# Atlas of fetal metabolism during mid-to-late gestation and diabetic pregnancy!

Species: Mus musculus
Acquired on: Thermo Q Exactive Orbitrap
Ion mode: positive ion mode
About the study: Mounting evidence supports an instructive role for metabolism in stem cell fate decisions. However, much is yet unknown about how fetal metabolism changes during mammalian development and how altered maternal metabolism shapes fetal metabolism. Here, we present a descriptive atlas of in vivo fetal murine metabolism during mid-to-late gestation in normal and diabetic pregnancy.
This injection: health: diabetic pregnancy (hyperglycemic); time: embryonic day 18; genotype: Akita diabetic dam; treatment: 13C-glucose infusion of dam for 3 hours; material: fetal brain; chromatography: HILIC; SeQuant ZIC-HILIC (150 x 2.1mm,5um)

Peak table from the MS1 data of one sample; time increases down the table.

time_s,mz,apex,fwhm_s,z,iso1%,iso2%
1338,100.0247,6.0e3,277,-,-,-
1338,164.0244,5.6e3,192,-,-,-
1338,299.3048,5.0e3,220,-,-,-
1338,167.1469,3.5e3,31,-,-,-
1338,471.8821,3.4e3,42,-,-,-
1341,196.9666,1.3e4,284,-,-,-
1341,174.0131,8.5e3,262,-,-,-
1341,143.0302,6.5e3,284,-,-,-
1341,297.9476,5.0e3,157,-,-,-
1341,118.1001,4.6e3,52,-,-,-
1341,104.0823,3.5e3,28,-,-,-
1341,206.1387,3.2e3,35,-,-,-
1344,250.9936,5.0e4,279,-,-,-
1344,173.0167,3.7e4,277,-,-,-
1344,121.0189,2.6e4,237,-,-,-
1344,233.9672,2.2e4,283,-,-,-
1344,195.9770,1.1e4,128,-,-,-
1344,159.0075,7.3e3,230,-,-,-
1344,256.9751,4.2e3,49,-,-,-
1344,213.0641,3.7e3,28,-,-,-
1344,180.9638,3.5e3,38,-,-,-
1348,139.0177,1.5e5,307,-,-,-
1348,166.0460,7.4e4,318,-,-,-
1348,182.0234,6.8e4,284,-,-,-
1348,174.0007,3.5e4,273,-,-,-
1348,140.9969,2.0e4,262,-,-,-
1348,96.9577,1.8e4,283,-,-,-
1348,247.9825,1.7e4,259,-,-,-
1348,95.0399,1.6e4,216,-,-,-
1348,125.0379,1.1e4,298,-,-,-
1348,453.9018,1.0e4,276,-,-,-
1348,124.0411,9.8e3,287,-,-,-
1348,325.9597,9.7e3,227,-,-,-
1348,180.0863,7.9e3,294,-,-,-
1348,116.0020,7.4e3,273,-,-,-
1348,118.0057,7.0e3,270,-,-,-
1348,200.9318,6.5e3,97,-,-,-
1348,82.0143,5.4e3,273,-,-,-
1348,191.1275,5.1e3,301,-,-,-
1348,80.0251,4.3e3,21,-,-,-
1348,288.1950,4.0e3,143,-,-,-
1348,419.8912,4.0e3,28,-,-,-
1348,159.1015,3.8e3,59,-,-,-
1348,171.1202,3.5e3,38,-,-,-
1351,141.0507,4.7e4,291,1,12,-
1351,97.9917,4.7e4,294,-,-,-
1351,168.0435,1.1e4,248,-,-,-
1351,375.9244,8.4e3,241,-,-,-
1351,282.9724,7.5e3,171,-,-,-
1351,155.9816,4.7e3,94,-,-,-
1351,183.0977,4.6e3,143,-,-,-
1351,125.0194,4.4e3,234,-,-,-
1351,161.0920,3.2e3,21,-,-,-
1355,212.1779,5.8e4,48,-,-,-
1355,122.0063,3.9e4,287,-,-,-
1355,240.9974,8.0e3,245,-,-,-
1355,312.9994,6.8e3,241,-,-,-
1355,284.9874,6.1e3,230,-,-,-
1355,171.1717,5.6e3,52,-,-,-
1355,178.9927,5.3e3,153,-,-,-
1355,196.0392,5.0e3,220,-,-,-
1358,135.0666,3.5e4,268,-,-,-
1358,197.0087,1.7e4,248,-,-,-
1358,239.9636,1.3e4,252,-,-,-
1358,304.9361,1.2e4,262,-,-,-
1358,182.0287,7.6e3,241,-,-,-
1358,220.9190,7.5e3,135,-,-,-
1358,180.0616,7.3e3,248,-,-,-
1358,195.9739,6.5e3,266,-,-,-
1362,137.9837,4.6e4,286,-,-,-
1362,162.9288,4.0e4,283,-,-,-
1362,136.9497,2.1e4,280,-,-,-
1362,291.0679,2.0e4,250,-,-,-
1362,275.0903,1.7e4,257,-,-,-
1362,274.0564,1.6e4,286,-,-,-
1362,356.0050,7.6e3,273,-,-,-
1362,223.9858,6.4e3,266,-,-,-
1362,139.9820,5.3e3,171,-,-,-
1365,257.1527,8.5e4,194,-,-,-
1365,212.0144,7.5e4,61,-,-,-
1365,198.0969,1.9e4,191,-,-,-
1365,290.0339,1.6e4,275,-,-,-
1365,163.0326,1.3e4,283,-,-,-
1365,166.9747,1.0e4,296,-,-,-
1365,296.0508,6.7e3,21,-,-,-
1368,212.0866,5.6e4,30,-,-,-
1368,351.9365,4.8e4,286,-,-,-
1368,256.0585,3.7e4,40,-,-,-
1368,339.2634,3.5e4,23,-,-,-
1368,374.9024,2.7e4,293,-,-,-
1368,418.8921,2.3e4,293,-,-,-
1368,212.0811,2.2e4,37,-,-,-
1368,212.0790,1.4e4,51,-,-,-
1368,350.3255,1.4e4,20,-,-,-
1368,428.2747,1.3e4,30,-,-,-
1368,482.4041,1.1e4,20,-,-,-
1368,126.0526,1.1e4,24,-,-,-
1368,408.3676,9.5e3,16,-,-,-
1368,268.1032,9.1e3,166,-,-,-
1372,279.1585,2.3e5,20,1,17,-
1372,432.2372,1.5e5,23,1,26,-
1372,290.2683,1.3e5,23,1,18,-
1372,278.2109,1.2e5,20,1,16,-
1372,415.2105,9.2e4,23,1,25,-
1372,212.1289,7.8e4,20,-,-,-
1372,295.2374,6.1e4,20,-,-,-
1372,212.0634,5.9e4,23,-,-,-
1372,212.1053,4.8e4,324,-,-,-
1372,258.2422,4.6e4,20,-,-,-
1372,346.9811,4.1e4,271,-,-,-
1372,304.2475,3.5e4,23,-,-,-
1372,332.2787,3.4e4,20,-,-,-
1372,212.1031,3.3e4,106,-,-,-
1372,288.2526,3.1e4,23,-,-,-
1372,315.2523,3.1e4,20,-,-,-
1372,318.2995,2.9e4,20,-,-,-
1372,293.2216,2.1e4,23,-,-,-
1372,258.2059,2.1e4,20,-,-,-
1372,313.1894,2.0e4,23,-,-,-
1372,373.9442,1.9e4,26,-,-,-
1372,452.8799,1.7e4,26,-,-,-
1372,306.2996,1.7e4,16,-,-,-
1372,262.2372,1.7e4,20,-,-,-
1372,376.3412,1.6e4,20,-,-,-
1372,394.3519,1.6e4,23,-,-,-
1372,212.1167,1.5e4,33,-,-,-
1372,249.1848,1.5e4,20,-,-,-
1372,460.2684,1.4e4,13,-,-,-
1372,212.1370,1.4e4,107,-,-,-
1372,212.1113,1.3e4,37,-,-,-
1372,311.9443,1.3e4,27,-,-,-
1372,294.2058,1.2e4,20,-,-,-
1372,364.3413,1.0e4,13,-,-,-
1372,240.1956,9.9e3,13,-,-,-
1372,287.2211,9.6e3,26,-,-,-
1372,283.2625,9.5e3,16,-,-,-
1372,327.2271,8.4e3,13,-,-,-
1372,424.3620,8.4e3,13,-,-,-
1372,285.2165,8.1e3,16,-,-,-
1372,399.2499,8.0e3,17,-,-,-
1375,149.0232,1.6e5,23,1,9,-
1375,205.0857,5.2e4,23,-,-,-
1375,330.1691,5.1e4,23,1,19,-
1375,122.0812,4.3e4,363,-,-,-
1375,272.2579,4.3e4,23,-,-,-
1375,284.1961,4.3e4,87,-,-,-
1375,209.0686,4.1e4,41,-,-,-
1375,447.9131,3.8e4,16,-,-,-
1375,222.1486,3.1e4,20,-,-,-
1375,244.2266,3.0e4,20,-,-,-
1375,430.8870,2.9e4,16,-,-,-
1375,375.9365,2.8e4,26,-,-,-
1375,449.9107,2.8e4,16,-,-,-
1375,378.8997,2.6e4,30,-,-,-
1375,353.2656,2.5e4,16,-,-,-
1375,330.2167,2.5e4,23,-,-,-
1375,267.2059,2.3e4,23,-,-,-
1375,432.8843,2.3e4,16,-,-,-
1375,445.9166,2.3e4,16,-,-,-
1375,381.2962,2.2e4,16,-,-,-
1375,300.2890,2.2e4,20,-,-,-
1375,246.1960,2.2e4,20,-,-,-
1375,423.2482,2.1e4,26,-,-,-
1375,214.1798,2.0e4,26,-,-,-
1375,370.2329,2.0e4,26,-,-,-
1375,200.1643,2.0e4,26,-,-,-
1375,216.1956,2.0e4,23,-,-,-
1375,161.0959,1.9e4,26,-,-,-
1375,166.0861,1.9e4,30,-,-,-
1375,177.1271,1.8e4,23,-,-,-
1375,230.2109,1.8e4,20,-,-,-
1375,257.2215,1.7e4,23,-,-,-
1375,201.1594,1.7e4,30,-,-,-
1375,297.1591,1.7e4,26,-,-,-
1375,261.1590,1.6e4,30,-,-,-
1375,353.2061,1.6e4,26,-,-,-
1375,348.3100,1.5e4,16,-,-,-
1375,310.2005,1.5e4,23,-,-,-
1375,316.2838,1.5e4,26,-,-,-
1375,428.8903,1.5e4,13,-,-,-
1375,680.4786,1.4e4,20,-,-,-
1375,194.1539,1.4e4,26,-,-,-
1375,256.2264,1.3e4,23,-,-,-
1375,91.0540,1.3e4,23,-,-,-
1375,438.3780,1.3e4,30,-,-,-
1375,265.1905,1.2e4,16,-,-,-
1375,316.1875,1.2e4,16,-,-,-
1375,328.2012,1.2e4,20,-,-,-
1375,315.1487,1.1e4,26,-,-,-
1375,286.2736,1.1e4,16,-,-,-
1375,201.1848,1.1e4,26,-,-,-
1375,208.1694,1.1e4,13,-,-,-
1375,268.1901,1.1e4,20,-,-,-
1375,299.2574,1.1e4,30,-,-,-
1375,232.1904,1.0e4,16,-,-,-
1375,253.1905,1.0e4,13,-,-,-
1375,541.0423,9.6e3,16,-,-,-
1375,179.1064,9.4e3,23,-,-,-
1375,270.2423,9.4e3,16,-,-,-
1375,256.9830,8.4e3,290,-,-,-
1375,285.1802,7.4e3,41,-,-,-
1378,237.1957,2.0e5,23,1,16,-
1378,212.0907,1.4e5,16,-,-,-
1378,238.1797,9.5e4,23,1,13,-
1378,117.0700,8.8e4,23,1,14,-
1378,158.1538,8.6e4,23,-,-,-
1378,250.1797,7.7e4,20,1,17,-
1378,338.3408,6.8e4,20,1,24,-
1378,200.2007,6.4e4,16,-,-,-
1378,212.0110,6.3e4,26,-,-,-
1378,228.2318,6.2e4,20,-,-,-
1378,212.1748,6.1e4,33,-,-,-
1378,224.2005,5.3e4,20,-,-,-
1378,172.1693,5.1e4,20,-,-,-
1378,210.1852,3.9e4,23,-,-,-
1378,220.1692,3.6e4,20,-,-,-
1378,231.1160,3.6e4,23,-,-,-
1378,401.2468,3.4e4,30,-,-,-
1378,186.1850,3.3e4,20,-,-,-
1378,405.1987,3.0e4,26,-,-,-
1378,406.2216,2.9e4,26,1,30,-
1378,214.2163,2.8e4,16,-,-,-
1378,225.1956,2.6e4,20,-,-,-
1378,370.9812,2.4e4,33,-,-,-
1378,242.2472,2.0e4,16,-,-,-
1378,162.1123,2.0e4,26,-,-,-
1378,234.1849,2.0e4,23,-,-,-
1378,400.8866,2.0e4,52,-,-,-
1378,198.1852,1.9e4,20,-,-,-
1378,174.1488,1.8e4,23,-,-,-
1378,144.1382,1.7e4,26,-,-,-
1378,222.1847,1.7e4,16,-,-,-
1378,211.1692,1.7e4,23,-,-,-
1378,251.1751,1.6e4,20,-,-,-
1378,545.9984,1.5e4,26,-,-,-
1378,165.1021,1.5e4,26,-,-,-
1378,219.0985,1.5e4,16,-,-,-
1378,255.2314,1.4e4,23,-,-,-
1378,318.9380,1.4e4,44,-,-,-
1378,146.1173,1.3e4,33,-,-,-
1378,221.0167,1.2e4,37,-,-,-
1378,182.1173,1.2e4,30,-,-,-
1378,163.0751,1.2e4,26,-,-,-
1378,236.1639,1.1e4,13,-,-,-
1378,170.1538,1.1e4,30,-,-,-
1378,336.1798,1.1e4,26,-,-,-
1378,264.1954,1.1e4,13,-,-,-
1378,175.1188,1.0e4,44,-,-,-
1378,336.3252,1.0e4,20,-,-,-
1378,335.1568,1.0e4,33,-,-,-
1378,388.2108,9.7e3,16,-,-,-
1378,299.3049,9.3e3,23,-,-,-
1378,242.1748,8.9e3,23,-,-,-
1378,135.1167,8.0e3,16,-,-,-
1382,249.1956,1.3e5,20,1,16,-
1382,256.2630,1.0e5,16,1,17,-
1382,181.1333,2.5e4,20,-,-,-
1382,396.9148,2.0e4,88,-,-,-
1382,223.1801,1.9e4,16,-,-,-
1382,284.2942,1.7e4,20,-,-,-
1382,230.1172,1.4e4,26,-,-,-
1382,154.1224,1.4e4,26,-,-,-
1382,156.1382,1.4e4,26,-,-,-
1382,264.2065,1.4e4,13,-,-,-
1382,327.0772,1.3e4,13,-,-,-
1382,226.1221,1.2e4,20,-,-,-
1382,263.2113,1.1e4,20,-,-,-
1382,178.1224,1.1e4,13,-,-,-
1382,247.1799,1.0e4,13,-,-,-
1382,179.1176,9.7e3,41,-,-,-
1382,119.0856,9.5e3,40,-,-,-
1382,188.1644,9.2e3,23,-,-,-
1382,168.1380,8.9e3,165,-,-,-
1382,193.1586,7.8e3,13,-,-,-
1385,169.1333,6.5e4,30,-,-,-
1385,188.9574,4.1e4,31,-,-,-
1385,190.9570,3.9e4,24,-,-,-
1385,151.0864,3.4e4,23,-,-,-
1385,180.1017,3.2e4,23,-,-,-
1385,236.2006,2.3e4,17,-,-,-
1385,433.3561,2.0e4,20,-,-,-
1385,313.9824,1.9e4,77,-,-,-
1385,162.0912,1.6e4,23,-,-,-
1385,219.0470,1.4e4,13,-,-,-
1385,216.1381,1.2e4,13,-,-,-
1385,164.1069,1.1e4,13,-,-,-
1385,166.1225,9.2e3,41,-,-,-
1388,220.1328,1.0e5,20,1,13,-
1388,202.1224,9.1e4,17,1,13,-
1388,132.0767,2.7e4,107,-,-,-
1388,195.1854,2.7e4,17,-,-,-
1388,181.1696,2.4e4,17,-,-,-
1388,245.2007,1.8e4,13,-,-,-
1388,139.1228,1.4e4,27,-,-,-
1388,250.9872,1.3e4,13,-,-,-
1388,237.2321,1.2e4,13,-,-,-
1388,219.1487,1.2e4,64,-,-,-
1388,136.0755,1.1e4,44,-,-,-
1388,250.1909,8.1e3,27,-,-,-
1388,125.1073,7.9e3,17,-,-,-
1392,158.0962,2.4e4,24,-,-,-
1392,391.9594,2.2e4,190,-,-,-
1392,226.1588,2.0e4,14,-,-,-
1392,313.3203,7.8e3,21,-,-,-
1392,390.9628,5.9e3,130,-,-,-
1395,122.0601,9.0e4,24,-,-,-
1395,218.2110,7.7e4,21,-,-,-
1395,147.0762,2.3e4,118,-,-,-
1395,144.0806,1.8e4,17,-,-,-
1395,308.0901,1.5e4,108,-,-,-
1395,195.1128,1.1e4,24,-,-,-
1395,234.0907,6.0e3,50,-,-,-
1399,138.0660,2.0e4,49,-,-,-
1399,184.1693,1.9e4,38,-,-,-
1399,614.5700,1.0e4,46,-,-,-
1399,198.0549,9.6e3,21,-,-,-
1399,87.0445,4.3e3,69,-,-,-
1402,642.6015,7.9e3,50,-,-,-
1402,147.0551,5.8e3,22,-,-,-
1402,240.0474,4.4e3,26,-,-,-
1402,312.9857,3.8e3,22,-,-,-
1406,184.0729,1.3e4,86,-,-,-
1406,136.1119,7.6e3,39,-,-,-
1406,298.3460,6.0e3,36,-,-,-
1406,445.1637,4.9e3,36,-,-,-
1410,186.9522,7.6e3,184,-,-,-
1413,193.1698,4.2e3,15,-,-,-
1417,295.9719,8.3e3,269,-,-,-
1417,151.0322,5.3e3,15,-,-,-
1417,202.9632,4.2e3,102,-,-,-
1417,201.1481,4.1e3,25,-,-,-
1417,127.0753,3.5e3,40,-,-,-
1420,214.2524,1.7e4,61,-,-,-
1420,270.3146,7.1e3,36,-,-,-
1424,138.0547,3.3e3,25,-,-,-
1428,242.2835,2.2e4,47,1,17,-
1428,392.9588,5.2e3,134,-,-,-
1428,217.0816,4.5e3,145,-,-,-
1428,190.1436,3.4e3,73,-,-,-
1431,193.0016,4.4e4,167,1,8,38
1431,180.9813,1.1e4,170,-,-,-
1431,210.0280,7.1e3,189,-,-,-
1431,214.9832,6.4e3,214,-,-,-
1431,126.0219,3.9e3,29,-,-,-
1431,376.3409,3.6e3,47,-,-,-
1435,178.9859,2.8e4,177,-,-,-
1435,225.1839,3.4e3,33,-,-,-
1439,212.0240,3.4e3,36,-,-,-
1442,196.0126,9.0e3,152,-,-,-
1442,181.9967,6.3e3,156,-,-,-
1446,207.0173,6.3e3,167,-,-,-
1446,215.1384,3.7e3,40,-,-,-
1446,361.1743,3.7e3,18,-,-,-
1446,468.3883,3.6e3,43,-,-,-
1449,495.9331,5.0e3,134,-,-,-
1449,244.2627,4.3e3,33,-,-,-
1457,452.3930,3.7e3,43,-,-,-
1457,331.1724,3.7e3,99,-,-,-
1457,230.2106,3.3e3,26,-,-,-
1460,169.0016,6.8e3,174,-,-,-
1460,513.9435,3.7e3,84,-,-,-
1464,243.1947,3.6e3,80,-,-,-
1468,171.0891,6.4e3,54,-,-,-
1468,361.2111,3.9e3,83,-,-,-
1471,240.1225,3.9e3,51,-,-,-
1471,152.0703,3.3e3,40,-,-,-
1475,198.1487,3.8e3,73,-,-,-
1479,212.0624,1.4e4,36,-,-,-
1479,194.1539,5.2e3,69,-,-,-
1479,526.4301,4.2e3,98,-,-,-
1479,330.2164,3.4e3,29,-,-,-
1479,226.0974,3.3e3,44,-,-,-
1482,327.1694,3.5e3,62,-,-,-
1486,171.1201,6.0e3,36,-,-,-
1486,324.1433,4.4e3,234,-,-,-
1486,91.0546,4.2e3,47,-,-,-
1486,257.2213,4.1e3,255,-,-,-
1486,140.0704,3.8e3,69,-,-,-
1486,287.2209,3.7e3,48,-,-,-
1486,154.1223,3.6e3,33,-,-,-
1486,335.1569,3.3e3,18,-,-,-
1489,258.2785,5.9e3,109,-,-,-
1493,212.1051,1.6e4,40,-,-,-
1497,231.1583,4.5e3,131,-,-,-
1497,224.0910,4.3e3,105,-,-,-
1497,139.0751,4.2e3,113,-,-,-
1497,306.2991,3.4e3,22,-,-,-
1500,223.1685,4.4e3,138,-,-,-
1500,127.0753,3.7e3,44,-,-,-
1500,229.1262,3.7e3,120,-,-,-
1500,254.1491,3.6e3,40,-,-,-
1500,333.1883,3.4e3,91,-,-,-
1508,219.1950,4.4e3,199,-,-,-
1508,371.3147,3.8e3,123,-,-,-
1508,241.2158,3.5e3,44,-,-,-
1512,242.1745,3.9e3,105,-,-,-
1515,230.2473,6.3e4,43,1,14,-
1515,239.1283,5.2e3,127,-,-,-
1515,179.1064,4.3e3,160,-,-,-
1515,209.0601,3.8e3,22,-,-,-
